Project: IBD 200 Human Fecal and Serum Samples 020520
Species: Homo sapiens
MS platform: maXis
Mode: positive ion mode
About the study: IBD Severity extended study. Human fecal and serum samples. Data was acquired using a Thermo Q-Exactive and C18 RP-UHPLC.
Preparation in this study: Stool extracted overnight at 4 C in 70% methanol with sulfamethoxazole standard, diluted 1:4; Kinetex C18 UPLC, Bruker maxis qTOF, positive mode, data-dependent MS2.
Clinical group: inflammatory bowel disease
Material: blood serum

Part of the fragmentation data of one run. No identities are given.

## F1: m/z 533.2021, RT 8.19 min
ms2 = [(231.1718, 999), (161.0947, 617), (382.1812, 608), (175.1098, 300), (383.1841, 205), (232.1744, 166), (162.0996, 79), (339.2487, 77), (136.0216, 60), (384.1768, 49), (105.0704, 46), (362.2668, 41)]

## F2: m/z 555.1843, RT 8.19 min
ms2 = [(404.1632, 999), (405.1664, 210)]

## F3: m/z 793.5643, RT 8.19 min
ms2 = [(184.0718, 999), (725.5576, 177), (185.0751, 164), (666.4918, 126), (726.5568, 75), (789.6071, 63), (186.0775, 55), (146.9781, 48), (753.4812, 47), (727.5615, 43)]

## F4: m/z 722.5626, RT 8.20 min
ms2 = [(666.4846, 999), (667.4855, 436), (542.4886, 315), (184.0710, 245), (719.5767, 54)]

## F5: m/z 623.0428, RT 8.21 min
ms2 = [(540.0042, 999), (477.9865, 393), (475.9879, 264), (558.0174, 235), (455.9839, 189), (541.0108, 182), (331.9514, 155), (413.9735, 124), (393.9677, 120), (289.9428, 82), (352.9393, 81), (415.9643, 75), (351.9570, 70), (456.9958, 67), (269.9343, 63), (395.9691, 60), (559.0190, 57), (353.9482, 52), (478.9891, 49)]

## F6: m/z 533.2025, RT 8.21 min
ms2 = [(231.1722, 999), (382.1830, 798), (161.0933, 569), (232.1773, 190), (383.1830, 173), (175.1100, 154), (184.0710, 89), (339.2524, 78), (384.1779, 57), (133.1005, 47), (147.1169, 45), (176.1125, 43), (162.0948, 43)]

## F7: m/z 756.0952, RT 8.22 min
ms2 = [(184.0716, 999)]

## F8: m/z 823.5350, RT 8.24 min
ms2 = [(184.0707, 999), (764.5941, 187), (641.5994, 105), (666.4720, 100), (123.0828, 98), (640.5946, 98), (809.5920, 88), (86.0936, 85), (288.8527, 80), (185.0730, 79), (643.4862, 77), (144.0763, 74), (180.1011, 74)]

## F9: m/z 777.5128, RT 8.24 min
ms2 = [(184.0717, 999), (385.2699, 199), (723.4953, 174), (599.5093, 108), (146.9795, 78), (386.2727, 60), (185.0725, 54)]

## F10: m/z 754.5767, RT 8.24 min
ms2 = [(184.0710, 999), (725.5627, 95), (726.5669, 46)]

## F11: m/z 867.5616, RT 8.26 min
ms2 = [(867.5489, 999), (808.5833, 325), (809.5880, 70), (749.5110, 54), (184.0706, 50), (725.5656, 45), (810.5901, 43), (604.5432, 41), (666.4937, 35), (605.5350, 33), (782.5560, 32), (603.5350, 30), (212.1441, 26), (750.5042, 25), (146.9800, 20), (626.5238, 17), (865.5268, 15), (476.3031, 15), (726.5609, 15), (525.1093, 15), (865.6767, 14)]

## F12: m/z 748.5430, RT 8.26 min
ms2 = [(184.0711, 999), (385.2725, 469), (386.2729, 172), (185.0740, 124), (133.0840, 102), (364.2560, 77), (191.1251, 64), (607.5102, 54)]

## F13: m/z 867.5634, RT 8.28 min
ms2 = [(808.5813, 999), (809.5950, 352), (625.5173, 316), (749.5112, 298), (604.5310, 286), (184.0716, 263), (725.5570, 178), (810.5812, 164), (605.5505, 161), (86.0941, 132), (726.5607, 119), (147.0961, 107), (603.5323, 104), (667.4865, 98), (666.4863, 94), (782.5722, 92), (807.6403, 90), (626.5137, 80), (864.5235, 78), (750.5226, 73)]

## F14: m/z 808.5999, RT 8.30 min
ms2 = [(184.0712, 999), (749.5121, 168), (146.9792, 161), (625.5175, 132), (750.5121, 69), (603.5316, 60), (86.0944, 50), (185.0754, 47), (626.5176, 42)]

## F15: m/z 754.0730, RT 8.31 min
ms2 = [(184.0717, 999), (725.5657, 238), (752.5262, 148), (89.0588, 69), (726.5659, 56), (667.4971, 55), (147.0990, 54), (103.0726, 54), (133.0860, 53), (666.4930, 41)]

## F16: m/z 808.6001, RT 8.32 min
ms2 = [(184.0718, 999), (749.5114, 185), (625.5149, 164), (146.9799, 156), (750.5153, 88), (626.5230, 79), (603.5357, 63)]

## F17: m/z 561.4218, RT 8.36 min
ms2 = [(303.2172, 999), (559.4150, 826), (543.4115, 739), (86.0950, 653), (301.2110, 653)]

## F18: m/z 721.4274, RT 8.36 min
ms2 = [(666.4859, 999), (542.4869, 929), (184.0710, 371), (543.4971, 310), (667.4897, 227), (146.9785, 169), (86.0957, 84), (185.0770, 66), (520.5049, 56), (89.0575, 50), (497.2846, 41)]

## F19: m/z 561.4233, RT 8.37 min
ms2 = [(559.4222, 999), (559.3994, 745), (543.3985, 514), (559.1307, 415)]

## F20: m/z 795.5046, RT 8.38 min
ms2 = [(184.0714, 999), (725.5540, 83), (185.0764, 75), (133.0824, 47)]

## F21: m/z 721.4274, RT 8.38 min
ms2 = [(666.4835, 999), (542.4897, 944), (543.4935, 239), (184.0733, 234), (667.4847, 224), (89.0590, 100), (146.9781, 98), (86.0935, 66), (177.1097, 65), (158.0912, 55), (87.1006, 43)]

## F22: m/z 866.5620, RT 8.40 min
ms2 = [(808.5830, 999), (809.5886, 468), (749.5137, 193), (750.5128, 187), (184.0697, 148), (133.0833, 134), (725.5590, 133), (625.5153, 126), (604.5398, 114), (726.5640, 102), (810.6357, 97), (603.5252, 83), (666.4880, 79), (177.1105, 76), (605.5648, 67), (751.5157, 54), (782.5598, 50), (537.3043, 47), (667.4955, 46)]

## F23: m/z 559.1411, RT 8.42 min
ms2 = [(357.0733, 999), (281.1774, 903), (223.0587, 879), (290.1905, 795), (192.8424, 722), (99.0826, 698), (339.2424, 698), (403.2921, 698), (274.2606, 686)]

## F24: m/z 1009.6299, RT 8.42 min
ms2 = [(808.5845, 999), (725.5402, 480), (809.5833, 461), (782.5749, 384), (666.4828, 342), (810.5839, 219)]

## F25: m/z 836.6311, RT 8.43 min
ms2 = [(184.0715, 999), (774.5662, 165), (650.5847, 152), (185.0771, 101), (86.0963, 93), (775.5366, 90), (834.5936, 89), (833.6589, 85), (654.6133, 72), (778.6069, 69), (834.6454, 60), (651.5474, 56), (779.5969, 54), (782.5878, 49), (782.5506, 48), (146.9801, 45), (776.5357, 42), (725.5551, 41)]

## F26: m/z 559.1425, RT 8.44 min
ms2 = [(557.3693, 999), (556.2991, 729), (200.1171, 693)]

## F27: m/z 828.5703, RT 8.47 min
ms2 = [(184.0706, 999), (645.4794, 264), (769.4836, 148), (146.9795, 134), (86.0938, 99), (770.4859, 95), (650.5859, 93), (646.4787, 88), (774.5806, 82), (808.5866, 51), (87.1018, 47), (185.0738, 43), (124.9948, 41), (641.6076, 41)]

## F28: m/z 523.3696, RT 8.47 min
ms2 = [(81.0684, 999), (223.0929, 907), (184.0705, 861), (163.1421, 838), (49.8957, 792), (221.1129, 735), (350.3859, 700), (219.0162, 666), (521.3006, 654)]

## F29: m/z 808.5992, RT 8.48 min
ms2 = [(184.0713, 999), (625.5154, 124), (146.9802, 114), (749.5093, 110), (750.5141, 53), (626.5176, 50), (806.5698, 45), (185.0747, 42)]

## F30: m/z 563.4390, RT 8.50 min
ms2 = [(339.2480, 999), (247.1648, 236), (340.2529, 87), (265.2484, 70), (503.4209, 67), (561.4003, 64), (247.2410, 58), (335.1780, 53), (561.1358, 52), (89.0551, 50)]

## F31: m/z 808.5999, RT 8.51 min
ms2 = [(184.0714, 999), (749.5119, 106), (625.5169, 92), (146.9800, 86), (806.5702, 55), (750.5118, 50), (185.0745, 49), (626.5172, 41)]

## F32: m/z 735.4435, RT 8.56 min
ms2 = [(184.0707, 999), (133.0835, 75), (185.0759, 56), (186.0804, 41)]

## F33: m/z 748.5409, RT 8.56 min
ms2 = [(184.0714, 999), (385.2744, 182), (133.0840, 127), (568.5095, 106), (692.5048, 91), (89.0590, 89), (364.2574, 84), (73.0266, 57), (693.4960, 56), (386.2757, 53), (279.2619, 43)]

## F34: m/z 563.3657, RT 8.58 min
ms2 = [(339.2495, 999), (561.4036, 158), (340.2447, 98), (341.2576, 94), (561.1358, 87)]

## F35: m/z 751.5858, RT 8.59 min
ms2 = [(184.0714, 999), (385.2715, 280), (692.4980, 201), (751.5776, 189), (568.5031, 162), (693.5005, 133), (133.0834, 105), (386.2772, 86), (86.0967, 72), (569.5103, 69), (146.9792, 64), (749.5745, 64), (364.2585, 58), (177.1106, 55), (607.5148, 44), (694.5065, 44), (87.0443, 41)]

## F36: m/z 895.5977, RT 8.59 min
ms2 = [(808.5825, 999), (809.5824, 641), (133.0789, 309), (723.5069, 298), (783.5671, 291), (324.9909, 287), (892.5692, 246), (892.6795, 242), (834.5850, 235), (781.6175, 231), (834.6500, 227), (811.5530, 224), (829.4942, 216), (774.5748, 212)]

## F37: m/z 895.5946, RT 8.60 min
ms2 = [(808.5837, 999), (184.0728, 362), (725.5659, 251), (782.5562, 243), (809.5826, 231), (749.5129, 192), (750.5129, 188), (774.5730, 186), (837.6912, 186), (783.5579, 174), (833.6436, 174), (626.5221, 168), (719.4579, 131), (893.5557, 129), (775.5778, 120), (834.6042, 116), (650.5963, 114)]

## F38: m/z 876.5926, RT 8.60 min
ms2 = [(808.5864, 999), (184.0704, 512), (809.5914, 369), (769.5047, 193), (513.3384, 162), (810.5837, 149), (749.5038, 119), (257.1775, 108), (750.5120, 97), (626.5325, 82), (514.3323, 79), (146.9822, 75), (502.3270, 69), (761.4844, 60), (601.4148, 59), (625.5137, 56), (576.2736, 55)]

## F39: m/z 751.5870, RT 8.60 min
ms2 = [(184.0712, 999), (692.5008, 279), (568.5052, 196), (751.5793, 115), (569.5109, 109), (86.0959, 98), (385.2747, 93), (133.0833, 85), (693.5044, 69), (89.0564, 64), (185.0756, 57), (666.4890, 55), (124.9991, 50), (208.1309, 49)]

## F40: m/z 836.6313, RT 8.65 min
ms2 = [(184.0708, 999), (833.6525, 173), (650.5828, 145), (834.5974, 126), (834.6535, 120), (774.5815, 94), (775.5336, 90), (776.5901, 83), (185.0738, 71), (651.5937, 64), (776.5231, 49), (778.6017, 47), (86.0951, 41)]

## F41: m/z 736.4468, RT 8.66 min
ms2 = [(184.0710, 999), (185.0753, 136), (186.0733, 109), (734.5798, 82), (164.0035, 81), (191.1260, 79), (313.2729, 66), (597.4896, 65), (103.0721, 58), (133.0779, 54), (199.0909, 46)]

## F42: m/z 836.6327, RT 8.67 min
ms2 = [(184.0718, 999), (833.6450, 220), (650.5841, 122), (834.6507, 105), (774.5795, 87), (775.5864, 80), (651.5316, 75), (775.5309, 75), (834.5970, 66), (778.6019, 51), (651.5928, 49), (776.5380, 49), (776.5874, 45), (86.0952, 42)]

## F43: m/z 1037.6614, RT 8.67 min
ms2 = [(808.5767, 999), (866.5298, 503), (809.6010, 401), (810.5799, 330), (783.5977, 311), (274.1802, 267), (147.0979, 252), (752.5648, 252)]

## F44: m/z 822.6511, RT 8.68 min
ms2 = [(184.0701, 999), (822.6436, 70), (89.0600, 64), (133.0856, 62), (185.0777, 60), (764.5992, 60), (86.0959, 51), (818.6058, 49), (101.0930, 41), (146.9811, 41)]

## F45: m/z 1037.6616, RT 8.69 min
ms2 = [(809.5912, 999), (808.5889, 984), (866.5397, 447), (834.5946, 315), (184.0714, 300), (810.6057, 282), (802.5261, 259), (751.5699, 255), (725.5521, 222), (229.1479, 218), (867.5417, 218)]

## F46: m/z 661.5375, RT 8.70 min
ms2 = [(184.0725, 999), (219.1355, 68), (506.3480, 63), (319.1283, 62), (199.0929, 58), (312.8816, 58), (195.1125, 56), (554.3245, 55)]

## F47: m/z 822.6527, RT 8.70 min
ms2 = [(184.0715, 999), (808.5833, 109), (820.6122, 81), (185.0722, 79), (764.5952, 78), (809.5876, 78), (645.4809, 66), (146.9804, 58), (765.6044, 58), (769.4757, 53), (819.6235, 52), (101.0571, 51), (822.6449, 50), (762.5675, 50), (760.5466, 47), (774.5609, 47), (89.0588, 46), (752.5893, 45), (71.0739, 44), (506.3484, 40)]

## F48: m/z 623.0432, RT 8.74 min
ms2 = [(540.0043, 999), (558.0179, 423), (477.9900, 290), (455.9877, 160), (475.9953, 158), (393.9756, 115), (415.9667, 114), (457.9805, 87), (478.9914, 78), (331.9542, 66), (351.9624, 64), (413.9788, 55), (411.9820, 51)]

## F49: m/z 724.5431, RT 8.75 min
ms2 = [(184.0711, 999), (361.2733, 203), (666.4857, 103), (362.2780, 76), (542.4889, 74), (279.2665, 52)]

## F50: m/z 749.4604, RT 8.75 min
ms2 = [(184.0719, 999), (692.5029, 372), (568.5045, 365), (693.4958, 159), (185.0743, 150), (133.0841, 146), (385.2738, 128), (146.9804, 122), (609.5276, 111), (610.5281, 92), (747.5162, 91), (186.0760, 91), (120.9663, 81), (97.0630, 80), (703.4611, 79), (569.5100, 76), (746.5114, 61), (147.0996, 57), (704.4654, 53), (386.2751, 50), (191.1236, 44), (746.6041, 44), (529.3293, 43), (145.1232, 41), (89.0593, 40)]

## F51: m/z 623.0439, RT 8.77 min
ms2 = [(540.0062, 999), (477.9910, 307), (558.0154, 246), (393.9706, 183), (475.9993, 171), (413.9729, 119), (415.9739, 112), (455.9767, 79), (541.0094, 79), (373.9610, 77), (331.9518, 70), (351.9530, 68), (478.9875, 47), (457.9817, 46)]
